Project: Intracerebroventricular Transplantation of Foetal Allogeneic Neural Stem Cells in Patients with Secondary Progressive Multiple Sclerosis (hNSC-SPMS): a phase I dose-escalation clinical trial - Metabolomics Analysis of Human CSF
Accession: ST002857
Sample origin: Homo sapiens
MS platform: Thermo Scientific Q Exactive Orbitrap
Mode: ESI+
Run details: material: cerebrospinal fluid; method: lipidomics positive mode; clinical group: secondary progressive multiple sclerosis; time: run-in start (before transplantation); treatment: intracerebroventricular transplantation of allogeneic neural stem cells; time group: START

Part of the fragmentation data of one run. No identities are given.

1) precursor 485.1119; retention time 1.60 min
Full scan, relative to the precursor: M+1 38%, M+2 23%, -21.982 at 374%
++++ > 50 %: 485.112
+ ≤ 5 %: 235.169 314.957 469.064

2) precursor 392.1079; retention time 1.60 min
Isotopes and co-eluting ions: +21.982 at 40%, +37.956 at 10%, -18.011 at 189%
++++ > 50 %: 91.058 224.065 225.061 226.062 228.040 302.060
+++ 20–50 %: 65.895 167.056 227.041 239.252 252.973 287.227 297.875

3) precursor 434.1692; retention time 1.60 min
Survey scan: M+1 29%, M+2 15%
++++ > 50 %: 70.934 91.058 93.092 220.760

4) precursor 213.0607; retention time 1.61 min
++++ > 50 %: 171.014 171.032
+++ 20–50 %: 171.049
++ 5–20 %: 121.050 163.132

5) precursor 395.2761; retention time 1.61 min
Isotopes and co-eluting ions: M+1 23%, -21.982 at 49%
++++ > 50 %: 395.276
++ 5–20 %: 53.954 85.904 339.806

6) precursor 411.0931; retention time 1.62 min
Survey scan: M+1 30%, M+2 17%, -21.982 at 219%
++++ > 50 %: 411.093
+ ≤ 5 %: 68.056 116.864 193.828

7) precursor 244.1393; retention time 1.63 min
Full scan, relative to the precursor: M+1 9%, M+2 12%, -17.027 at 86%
++++ > 50 %: 119.019 137.029 142.035 161.066 179.076
+++ 20–50 %: 160.045
++ 5–20 %: 101.009 228.041
+ ≤ 5 %: 69.042 107.961 184.081

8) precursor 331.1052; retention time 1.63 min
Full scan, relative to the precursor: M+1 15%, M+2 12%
++++ > 50 %: 115.132 229.002 247.012
+++ 20–50 %: 51.085 58.389 58.584 59.345 64.144 66.853 102.704 106.528 110.373 221.606

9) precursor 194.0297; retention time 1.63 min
++++ > 50 %: 170.035 171.032
+++ 20–50 %: 64.015 170.053

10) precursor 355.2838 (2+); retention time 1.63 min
++++ > 50 %: 91.058 285.009
+++ 20–50 %: 73.048
++ 5–20 %: 268.978 303.020
+ ≤ 5 %: 83.086 95.086 267.000 373.079

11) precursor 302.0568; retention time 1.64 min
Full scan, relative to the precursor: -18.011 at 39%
++++ > 50 %: 302.060
++ 5–20 %: 70.076 234.770 286.921

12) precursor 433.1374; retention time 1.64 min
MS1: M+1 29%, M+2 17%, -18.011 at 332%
++++ > 50 %: 91.058
+++ 20–50 %: 73.048 344.976 359.028
++ 5–20 %: 62.983 73.990 101.992 116.075 137.000 194.874 346.973

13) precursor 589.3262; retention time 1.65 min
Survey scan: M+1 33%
++++ > 50 %: 59.061
+++ 20–50 %: 52.852 60.042 64.838 74.043 89.195 93.271 264.359 271.357 274.671

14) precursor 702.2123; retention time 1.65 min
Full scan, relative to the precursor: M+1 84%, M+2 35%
++++ > 50 %: 57.795 64.770 74.738 86.145 192.697 221.047 239.353 276.493 374.904 428.731

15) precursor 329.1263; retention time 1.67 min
++++ > 50 %: 104.993 227.022 268.978
+++ 20–50 %: 53.071 55.986 62.064 76.095 129.018 141.819 240.970

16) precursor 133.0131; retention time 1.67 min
++++ > 50 %: 77.006 87.100
+++ 20–50 %: 50.907

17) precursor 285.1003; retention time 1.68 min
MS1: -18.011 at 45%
++++ > 50 %: 225.043 225.062 227.040
++ 5–20 %: 226.044 227.021 229.000 229.020 247.012
+ ≤ 5 %: 98.077 185.790 226.976 261.031

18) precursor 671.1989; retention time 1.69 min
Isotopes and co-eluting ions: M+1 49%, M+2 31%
++++ > 50 %: 59.061
+++ 20–50 %: 51.977 59.179 111.389 356.563 577.883

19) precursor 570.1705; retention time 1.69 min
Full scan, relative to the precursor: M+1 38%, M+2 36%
++++ > 50 %: 51.728 54.136 61.761 65.450 69.707 72.263 126.177 176.468 285.048 471.235

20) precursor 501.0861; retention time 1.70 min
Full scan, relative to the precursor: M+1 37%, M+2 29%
++++ > 50 %: 57.682 78.619 78.682 89.811 117.307 155.456 196.162 256.614

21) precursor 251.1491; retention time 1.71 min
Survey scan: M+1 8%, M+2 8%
++++ > 50 %: 167.055
++ 5–20 %: 149.045 209.102
+ ≤ 5 %: 135.081 169.035

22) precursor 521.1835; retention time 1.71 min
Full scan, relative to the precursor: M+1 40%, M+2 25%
++++ > 50 %: 59.061
+++ 20–50 %: 299.063
++ 5–20 %: 144.032 225.043 310.375 380.453

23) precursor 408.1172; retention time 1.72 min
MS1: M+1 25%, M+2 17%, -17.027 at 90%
++++ > 50 %: 91.058
+++ 20–50 %: 344.976 359.028
++ 5–20 %: 50.078 73.048 86.921

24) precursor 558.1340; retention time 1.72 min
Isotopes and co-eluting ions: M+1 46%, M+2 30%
++++ > 50 %: 91.058
+++ 20–50 %: 404.942
++ 5–20 %: 73.048 301.061 418.995 422.954
+ ≤ 5 %: 56.035 206.946 207.916 251.030 284.325

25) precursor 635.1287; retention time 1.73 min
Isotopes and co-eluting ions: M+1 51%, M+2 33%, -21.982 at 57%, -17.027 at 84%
++++ > 50 %: 56.918 92.933 216.232 483.260 635.128

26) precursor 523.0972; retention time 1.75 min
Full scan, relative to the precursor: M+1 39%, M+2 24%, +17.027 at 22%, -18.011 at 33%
++++ > 50 %: 91.058
+++ 20–50 %: 59.061 356.836 418.994 428.382 471.897 519.973
++ 5–20 %: 74.876 379.654 448.494

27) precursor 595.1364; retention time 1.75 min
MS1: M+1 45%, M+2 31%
++++ > 50 %: 104.061 129.953 299.065 530.460

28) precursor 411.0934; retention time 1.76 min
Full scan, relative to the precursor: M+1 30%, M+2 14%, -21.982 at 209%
++++ > 50 %: 411.094
++ 5–20 %: 51.500 58.921 82.411 107.160 128.936 150.727

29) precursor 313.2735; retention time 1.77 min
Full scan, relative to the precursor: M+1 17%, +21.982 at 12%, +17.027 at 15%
++++ > 50 %: 71.086 85.102 94.028 95.086 97.101 310.054 313.273

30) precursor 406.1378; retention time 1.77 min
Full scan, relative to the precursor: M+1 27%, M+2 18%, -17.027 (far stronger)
++++ > 50 %: 52.628 62.298 71.356 81.439 163.316 187.951 210.925 245.432

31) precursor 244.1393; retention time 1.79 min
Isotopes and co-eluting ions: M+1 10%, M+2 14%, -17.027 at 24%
++++ > 50 %: 119.019 137.030 142.035 161.066 179.076
+++ 20–50 %: 160.045
++ 5–20 %: 101.009
+ ≤ 5 %: 57.955 61.064 67.995 112.032 123.058 161.043 184.082 191.088 228.041

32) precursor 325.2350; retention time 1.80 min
++++ > 50 %: 302.061
+++ 20–50 %: 55.583 58.993 63.906 66.524 67.214 80.381 80.812 83.169 94.275 102.595 173.233

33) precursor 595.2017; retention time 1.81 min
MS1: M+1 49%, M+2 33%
++++ > 50 %: 59.061

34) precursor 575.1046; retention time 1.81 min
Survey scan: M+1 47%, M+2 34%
++++ > 50 %: 56.546 58.404 62.661 64.732 74.097 111.668 128.655 149.699 254.691 304.788 488.452

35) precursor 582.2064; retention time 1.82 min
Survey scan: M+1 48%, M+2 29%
++++ > 50 %: 58.893 62.983 106.933 231.892 243.721

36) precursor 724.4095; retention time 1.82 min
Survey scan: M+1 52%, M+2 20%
++++ > 50 %: 88.113
+++ 20–50 %: 189.125 223.240 360.428 413.169 456.098 478.866 527.481 709.366

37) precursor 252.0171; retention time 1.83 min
++++ > 50 %: 167.056 168.055 229.001
+++ 20–50 %: 210.105 247.012
++ 5–20 %: 84.034 85.116 112.065 127.855 141.876 229.021 230.997

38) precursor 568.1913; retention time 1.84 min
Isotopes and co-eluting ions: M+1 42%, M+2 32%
++++ > 50 %: 110.114 320.942 400.201 541.795

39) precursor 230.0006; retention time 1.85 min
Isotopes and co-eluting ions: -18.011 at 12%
++++ > 50 %: 53.273 57.225 58.785 59.859 64.058 77.836 93.580 100.723 121.841 170.866

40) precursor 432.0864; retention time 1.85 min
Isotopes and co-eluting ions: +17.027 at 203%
++++ > 50 %: 91.058
+++ 20–50 %: 127.074 131.064 362.026 427.317
++ 5–20 %: 65.085

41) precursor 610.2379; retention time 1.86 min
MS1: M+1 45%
++++ > 50 %: 53.926 54.944 62.993 74.097 187.950 203.832 360.151 371.041 504.407 560.428

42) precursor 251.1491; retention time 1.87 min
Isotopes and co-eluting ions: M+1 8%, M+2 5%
++++ > 50 %: 167.055
++ 5–20 %: 149.045 169.035 209.102
+ ≤ 5 %: 135.081 228.022

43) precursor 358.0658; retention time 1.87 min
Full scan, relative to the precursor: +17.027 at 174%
++++ > 50 %: 300.062
+++ 20–50 %: 91.058
++ 5–20 %: 73.048 92.057 93.055 191.107 282.052 284.030 287.007 288.006 299.061 358.068
+ ≤ 5 %: 83.896 92.062 101.044 227.784 346.907

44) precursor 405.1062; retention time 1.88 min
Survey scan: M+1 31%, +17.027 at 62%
++++ > 50 %: 91.058
+++ 20–50 %: 73.048 107.053 138.885 230.892 285.011 371.065

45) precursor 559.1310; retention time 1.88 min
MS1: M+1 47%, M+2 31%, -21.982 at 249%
++++ > 50 %: 559.131
++ 5–20 %: 91.058
+ ≤ 5 %: 71.091 80.074 91.941 109.976 122.087 176.889 223.064 224.064 225.062 234.296 247.223 358.069 489.278

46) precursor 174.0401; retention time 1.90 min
++++ > 50 %: 169.034
++ 5–20 %: 55.946 65.053 82.039

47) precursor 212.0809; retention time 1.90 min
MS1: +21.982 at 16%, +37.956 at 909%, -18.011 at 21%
++++ > 50 %: 170.036 170.053
+++ 20–50 %: 169.035 169.052
++ 5–20 %: 206.983

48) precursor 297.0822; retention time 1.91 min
++++ > 50 %: 283.030
+++ 20–50 %: 281.051
++ 5–20 %: 73.048 91.058 225.043 266.999
+ ≤ 5 %: 227.021 265.019 281.080

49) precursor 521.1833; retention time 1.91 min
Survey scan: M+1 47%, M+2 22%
++++ > 50 %: 59.061
+++ 20–50 %: 167.056 299.062 301.059
++ 5–20 %: 73.048 91.058 168.932 169.053 217.802 225.042 240.093 300.063 345.116 346.973 349.801 402.088
+ ≤ 5 %: 107.065 168.056

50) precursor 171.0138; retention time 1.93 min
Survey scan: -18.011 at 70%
++++ > 50 %: 89.072 138.114 171.015

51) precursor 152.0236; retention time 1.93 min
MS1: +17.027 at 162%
++++ > 50 %: 82.875 146.991 149.058

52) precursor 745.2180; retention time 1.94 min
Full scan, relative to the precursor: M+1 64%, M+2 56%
++++ > 50 %: 59.061
+++ 20–50 %: 101.985 173.019 312.361 641.734

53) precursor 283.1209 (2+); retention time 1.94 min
++++ > 50 %: 223.063 225.043
++ 5–20 %: 227.022 301.059
+ ≤ 5 %: 285.008 285.030

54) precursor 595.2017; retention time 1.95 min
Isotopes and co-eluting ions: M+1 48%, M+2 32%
++++ > 50 %: 59.061
+ ≤ 5 %: 388.471 390.948 406.997 519.724

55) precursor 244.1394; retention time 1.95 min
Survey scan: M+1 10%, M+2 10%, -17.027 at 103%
++++ > 50 %: 119.019 137.029 161.066 179.076
+++ 20–50 %: 142.035 160.045
++ 5–20 %: 101.009 184.082 226.062 228.040
+ ≤ 5 %: 54.981 56.968 124.050 161.044 172.909

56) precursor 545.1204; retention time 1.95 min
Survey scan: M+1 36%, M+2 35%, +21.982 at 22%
++++ > 50 %: 61.219 67.106 81.862 95.803 110.794 128.213 299.067 371.684 469.068

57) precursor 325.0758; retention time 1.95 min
++++ > 50 %: 302.060
+++ 20–50 %: 285.010
++ 5–20 %: 52.982 82.049 153.128

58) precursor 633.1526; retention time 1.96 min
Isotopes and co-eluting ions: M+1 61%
++++ > 50 %: 189.931 289.992 305.257 400.268

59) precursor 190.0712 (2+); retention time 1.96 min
++++ > 50 %: 167.055
+++ 20–50 %: 169.035
++ 5–20 %: 149.045
+ ≤ 5 %: 151.024

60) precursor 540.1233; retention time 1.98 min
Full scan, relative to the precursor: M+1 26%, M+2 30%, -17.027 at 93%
++++ > 50 %: 91.058
+++ 20–50 %: 357.068 358.067 418.996
++ 5–20 %: 55.072 73.048 78.907 167.056 223.065 286.008 304.277 375.996 378.915 392.100 536.736

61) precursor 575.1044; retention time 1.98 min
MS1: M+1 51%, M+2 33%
++++ > 50 %: 92.161 96.324 132.839 208.721 316.938 400.814 451.628

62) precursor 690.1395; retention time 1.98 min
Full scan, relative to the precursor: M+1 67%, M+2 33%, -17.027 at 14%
++++ > 50 %: 167.055 534.970
+++ 20–50 %: 91.058 140.029 183.181 460.956 505.737 518.938 552.981 566.212

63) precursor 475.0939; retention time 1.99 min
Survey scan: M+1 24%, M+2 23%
++++ > 50 %: 91.058 344.975 415.036
+++ 20–50 %: 357.135
++ 5–20 %: 120.046 200.230 210.948 216.005 226.901 264.705

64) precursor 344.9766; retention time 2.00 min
++++ > 50 %: 261.030 285.008 303.057 344.976
+++ 20–50 %: 55.895 64.944 247.729 268.978 303.023 303.851

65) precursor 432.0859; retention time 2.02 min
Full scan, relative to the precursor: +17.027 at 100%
++++ > 50 %: 91.058
+++ 20–50 %: 345.976 362.027
++ 5–20 %: 50.931 73.048 92.057 167.055 168.058 169.052 284.800 361.025 428.353

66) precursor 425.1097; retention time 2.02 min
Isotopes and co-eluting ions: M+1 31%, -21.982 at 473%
++++ > 50 %: 425.110
+++ 20–50 %: 55.062 89.091 158.072 267.101 389.865

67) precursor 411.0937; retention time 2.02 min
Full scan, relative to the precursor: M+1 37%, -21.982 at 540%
++++ > 50 %: 101.311 107.071 145.790 156.506 205.530 391.872 411.093
+++ 20–50 %: 60.252 77.342 139.622

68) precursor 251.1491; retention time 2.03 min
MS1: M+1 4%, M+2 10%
++++ > 50 %: 167.055
++ 5–20 %: 149.045 209.103
+ ≤ 5 %: 75.045 135.081 228.020

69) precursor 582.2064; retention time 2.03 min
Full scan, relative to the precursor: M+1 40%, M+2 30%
++++ > 50 %: 64.987 81.905 128.905 263.312

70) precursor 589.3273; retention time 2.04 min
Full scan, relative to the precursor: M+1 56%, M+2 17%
++++ > 50 %: 59.061
+++ 20–50 %: 63.914 123.064 369.054 531.513

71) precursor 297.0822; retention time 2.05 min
++++ > 50 %: 283.030
+++ 20–50 %: 91.058 281.051
++ 5–20 %: 73.048 225.043 265.020 266.998
+ ≤ 5 %: 237.079

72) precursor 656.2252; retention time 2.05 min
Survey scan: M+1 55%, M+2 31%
++++ > 50 %: 69.989 84.037 455.442 583.251

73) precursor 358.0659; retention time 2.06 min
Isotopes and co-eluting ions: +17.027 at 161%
++++ > 50 %: 91.058 300.063
+++ 20–50 %: 93.055 191.106 287.007 288.007 358.068
++ 5–20 %: 73.048 74.047 92.057 92.062 140.998 198.949 286.010 299.063

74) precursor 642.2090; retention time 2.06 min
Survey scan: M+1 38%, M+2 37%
++++ > 50 %: 163.037 329.052 439.713 446.668
